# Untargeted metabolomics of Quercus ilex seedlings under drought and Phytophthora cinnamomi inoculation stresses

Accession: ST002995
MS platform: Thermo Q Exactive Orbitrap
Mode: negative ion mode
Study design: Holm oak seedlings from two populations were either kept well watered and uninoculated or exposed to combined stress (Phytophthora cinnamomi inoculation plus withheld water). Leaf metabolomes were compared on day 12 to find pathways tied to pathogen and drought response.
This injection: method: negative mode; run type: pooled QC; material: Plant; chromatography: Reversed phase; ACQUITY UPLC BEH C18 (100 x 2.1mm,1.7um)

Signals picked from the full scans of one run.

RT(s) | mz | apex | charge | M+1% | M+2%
246 | 405.085 | 1.3e6 | - | - | -
246 | 457.171 | 9.6e5 | - | - | -
246 | 963.174 | 8.6e5 | 1 | 52 | 18
246 | 321.118 | 6.8e5 | - | - | -
246 | 341.087 | 6.0e5 | - | - | -
246 | 511.202 | 5.5e5 | - | - | -
246 | 911.204 | 5.2e5 | 1 | 60 | -
246 | 746.093 | 5.1e5 | 2 | 93 | -
246 | 389.087 | 5.0e5 | - | - | -
246 | 594.065 | 4.3e5 | - | - | -
247 | 325.092 | 1.9e6 | - | - | -
247 | 584.105 | 1.2e6 | 2 | 68 | -
247 | 647.197 | 1.0e6 | - | - | -
247 | 407.134 | 6.8e5 | 1 | 24 | -
248 | 121.029 | 3.8e6 | 1 | 8 | -
248 | 431.155 | 1.5e6 | - | - | -
248 | 403.124 | 1.2e6 | - | - | -
248 | 860.080 | 8.7e5 | - | - | -
248 | 593.130 | 8.3e5 | 1 | 41 | -
248 | 858.065 | 6.6e5 | 2 | 70 | -
248 | 677.208 | 6.6e5 | - | - | -
248 | 796.164 | 6.1e5 | 1 | 50 | -
248 | 148.077 | 6.0e5 | - | - | -
248 | 359.098 | 4.4e5 | - | - | -
248 | 477.161 | 4.3e5 | - | - | -
249 | 177.019 | 3.9e6 | 1 | 10 | -
249 | 78.959 | 2.2e6 | - | - | -
249 | 469.171 | 2.1e6 | 1 | 24 | -
249 | 219.123 | 1.1e6 | - | - | -
249 | 542.033 | 1.0e6 | 2 | 61 | -
249 | 447.187 | 8.6e5 | - | - | -
249 | 291.012 | 6.6e5 | - | - | -
249 | 465.103 | 6.0e5 | - | - | -
249 | 485.091 | 5.7e5 | - | - | -
250 | 689.150 | 6.8e5 | - | - | -
250 | 611.067 | 5.7e5 | 2 | 54 | -
251 | 382.114 | 2.8e6 | 1 | 20 | -
251 | 175.061 | 1.4e6 | - | - | -
251 | 407.098 | 6.1e5 | - | - | -
252 | 567.096 | 2.2e6 | 1 | 24 | -
252 | 165.019 | 1.7e6 | - | - | -
252 | 551.080 | 1.7e6 | 1 | 19 | -
252 | 527.140 | 1.5e6 | - | - | -
252 | 447.163 | 1.1e6 | - | - | -
252 | 521.090 | 5.4e5 | - | - | -
252 | 385.163 | 5.2e5 | - | - | -
252 | 463.179 | 5.1e5 | - | - | -
252 | 259.072 | 4.5e5 | - | - | -
252 | 112.989 | 1.7e6 | - | - | -
252 | 511.108 | 1.5e6 | - | - | -
252 | 489.080 | 1.4e6 | 1 | 21 | 33
252 | 445.135 | 1.3e6 | - | - | -
252 | 827.122 | 1.2e6 | 1 | 49 | -
252 | 417.140 | 9.3e5 | - | - | -
252 | 207.931 | 7.8e5 | - | - | -
252 | 822.099 | 7.3e5 | 2 | 96 | -
252 | 401.145 | 6.5e5 | - | - | -
252 | 557.150 | 5.7e5 | - | - | -
252 | 635.041 | 5.5e5 | - | - | -
252 | 797.132 | 5.5e5 | - | - | -
252 | 765.122 | 4.8e5 | - | - | -
252 | 447.114 | 4.8e5 | - | - | -
252 | 81.019 | 4.6e5 | - | - | -
253 | 467.035 | 1.4e6 | 2 | 54 | -
253 | 686.064 | 9.1e5 | 1 | 40 | -
253 | 413.166 | 6.7e5 | - | - | -
254 | 541.168 | 1.7e6 | 1 | 24 | -
254 | 451.218 | 1.4e6 | 1 | 21 | -
254 | 392.038 | 1.1e6 | 2 | 48 | -
254 | 511.179 | 1.0e6 | - | - | -
254 | 293.028 | 5.8e5 | - | - | -
254 | 403.160 | 4.9e5 | - | - | -
254 | 497.130 | 4.3e5 | - | - | -
255 | 579.150 | 3.9e6 | 1 | 29 | 6
255 | 647.197 | 3.1e6 | 1 | 36 | 8
255 | 860.081 | 1.5e6 | 2 | 63 | -
255 | 175.097 | 8.7e5 | - | - | -
255 | 299.040 | 8.1e5 | - | - | -
255 | 539.139 | 7.3e5 | - | - | -
255 | 650.072 | 7.1e5 | 2 | 81 | -
255 | 455.155 | 6.1e5 | - | - | -
255 | 385.056 | 5.2e5 | - | - | -
255 | 319.045 | 5.0e5 | - | - | -
256 | 449.108 | 2.5e6 | 1 | 24 | -
256 | 425.145 | 2.3e6 | 1 | 23 | -
256 | 523.166 | 1.5e6 | - | - | -
256 | 495.114 | 9.5e5 | - | - | -
256 | 677.208 | 7.6e5 | 1 | 30 | -
256 | 631.203 | 6.8e5 | - | - | -
256 | 436.087 | 5.3e5 | - | - | -
256 | 325.140 | 5.2e5 | - | - | -
256 | 547.085 | 4.4e5 | - | - | -
257 | 409.059 | 1.7e6 | 1 | 21 | -
257 | 535.085 | 9.0e5 | - | - | -
257 | 505.096 | 4.9e5 | - | - | -
257 | 435.093 | 4.7e5 | - | - | -
257 | 1017.208 | 4.2e5 | - | - | -
257 | 391.124 | 2.9e6 | 1 | 19 | -
257 | 175.061 | 1.7e6 | - | - | -
257 | 453.119 | 1.6e6 | 1 | 26 | 5
257 | 453.067 | 1.5e6 | 1 | 24 | -
257 | 652.132 | 1.1e6 | 2 | 72 | -
257 | 954.097 | 8.8e5 | 2 | 83 | -
257 | 449.202 | 8.4e5 | 1 | 23 | -
257 | 143.035 | 6.8e5 | - | - | -
257 | 243.048 | 6.6e5 | - | - | -
258 | 325.092 | 4.1e6 | 1 | 16 | -
258 | 483.114 | 3.3e6 | 1 | 25 | -
258 | 501.182 | 2.0e6 | 1 | 19 | -
258 | 401.087 | 1.6e6 | - | - | -
258 | 784.075 | 1.1e6 | 2 | 59 | -
258 | 247.024 | 9.0e5 | - | - | -
258 | 307.009 | 7.3e5 | - | - | -
258 | 686.566 | 5.9e5 | - | - | -
258 | 423.069 | 4.8e5 | - | - | -
258 | 245.009 | 4.7e5 | - | - | -
259 | 729.145 | 4.3e6 | 1 | 40 | 12
259 | 785.083 | 1.5e6 | 2 | 73 | -
259 | 417.140 | 1.5e6 | - | - | -
259 | 347.124 | 5.1e5 | - | - | -
260 | 415.124 | 4.2e6 | 1 | 18 | -
260 | 709.078 | 2.6e6 | 2 | 67 | -
260 | 384.145 | 1.8e6 | 1 | 22 | -
261 | 355.103 | 2.4e6 | 1 | 15 | -
261 | 861.089 | 1.4e6 | 2 | 85 | -
261 | 429.103 | 1.4e6 | - | - | -
261 | 538.055 | 1.1e6 | 2 | 58 | -
261 | 259.072 | 1.0e6 | - | - | -
261 | 419.155 | 6.5e5 | - | - | -
261 | 576.053 | 5.6e5 | 2 | 61 | -
262 | 347.077 | 4.0e6 | 1 | 20 | -
262 | 369.082 | 2.2e6 | 1 | 22 | -
262 | 593.129 | 1.5e6 | 1 | 38 | -
262 | 407.155 | 9.5e5 | 1 | 14 | -
262 | 261.088 | 8.7e5 | 1 | 11 | -
262 | 395.134 | 5.3e5 | - | - | -
262 | 447.187 | 5.1e5 | - | - | -
262 | 361.092 | 5.0e5 | - | - | -
262 | 371.098 | 4.7e5 | - | - | -
262 | 91.460 | 4.5e5 | - | - | -
262 | 523.166 | 2.8e6 | 1 | 27 | -
262 | 395.192 | 1.9e6 | 1 | 20 | -
262 | 287.150 | 1.2e6 | - | - | -
262 | 508.100 | 1.2e6 | 2 | 56 | -
262 | 1017.209 | 6.1e5 | 1 | 44 | -
262 | 625.139 | 5.7e5 | - | - | -
262 | 597.106 | 5.6e5 | 2 | 77 | -
263 | 503.176 | 1.4e6 | - | - | -
263 | 437.108 | 1.2e6 | - | - | -
263 | 469.004 | 1.2e6 | - | - | -
264 | 407.098 | 3.3e6 | 1 | 21 | -
264 | 199.097 | 1.2e6 | - | - | -
264 | 587.057 | 1.1e6 | 2 | 75 | -
264 | 357.119 | 1.0e6 | - | - | -
264 | 389.087 | 7.8e5 | 1 | 22 | -
264 | 431.119 | 7.4e5 | 1 | 23 | -
264 | 419.098 | 5.2e5 | - | - | -
264 | 609.052 | 4.4e5 | - | - | -
265 | 645.122 | 4.2e6 | 1 | 34 | -
265 | 300.108 | 2.6e6 | - | - | -
265 | 691.127 | 2.3e6 | 1 | 36 | -
265 | 613.111 | 2.1e6 | 1 | 37 | 29
265 | 477.137 | 1.9e6 | 1 | 16 | -
265 | 341.124 | 1.6e6 | - | - | -
265 | 575.118 | 1.3e6 | - | - | -
265 | 493.153 | 1.3e6 | - | - | -
265 | 623.140 | 1.1e6 | - | - | -
265 | 436.087 | 1.1e6 | 1 | 18 | -
265 | 415.137 | 9.5e5 | - | - | -
265 | 635.088 | 9.1e5 | 1 | 29 | -
265 | 491.122 | 7.2e5 | - | - | -
265 | 351.129 | 5.9e5 | - | - | -
265 | 336.085 | 5.6e5 | - | - | -
265 | 599.114 | 5.6e5 | - | - | -
265 | 697.093 | 5.1e5 | - | - | -
265 | 413.166 | 4.6e5 | - | - | -
266 | 576.126 | 3.8e6 | 2 | 68 | -
266 | 471.150 | 1.8e6 | 1 | 34 | -
266 | 525.218 | 6.9e5 | - | - | -
266 | 195.066 | 5.1e5 | - | - | -
266 | 319.082 | 4.3e6 | 1 | 18 | -
266 | 337.092 | 3.4e6 | - | - | -
266 | 459.150 | 2.5e6 | 1 | 25 | -
266 | 241.108 | 2.0e6 | - | - | -
266 | 229.069 | 1.2e6 | - | - | -
266 | 259.058 | 1.2e6 | - | - | -
266 | 403.124 | 1.0e6 | - | - | -
266 | 499.064 | 9.4e5 | - | - | -
266 | 327.051 | 8.5e5 | - | - | -
266 | 287.056 | 7.5e5 | - | - | -
266 | 395.119 | 6.1e5 | - | - | -
266 | 333.119 | 5.9e5 | - | - | -
266 | 168.989 | 5.8e5 | - | - | -
266 | 748.108 | 5.3e5 | 2 | 79 | -
266 | 433.075 | 5.1e5 | - | - | -
266 | 437.073 | 5.1e5 | - | - | -
267 | 541.025 | 3.7e6 | 2 | 57 | -
267 | 391.101 | 2.3e6 | - | - | -
267 | 323.032 | 2.1e6 | - | - | -
267 | 587.197 | 1.9e6 | 1 | 31 | -
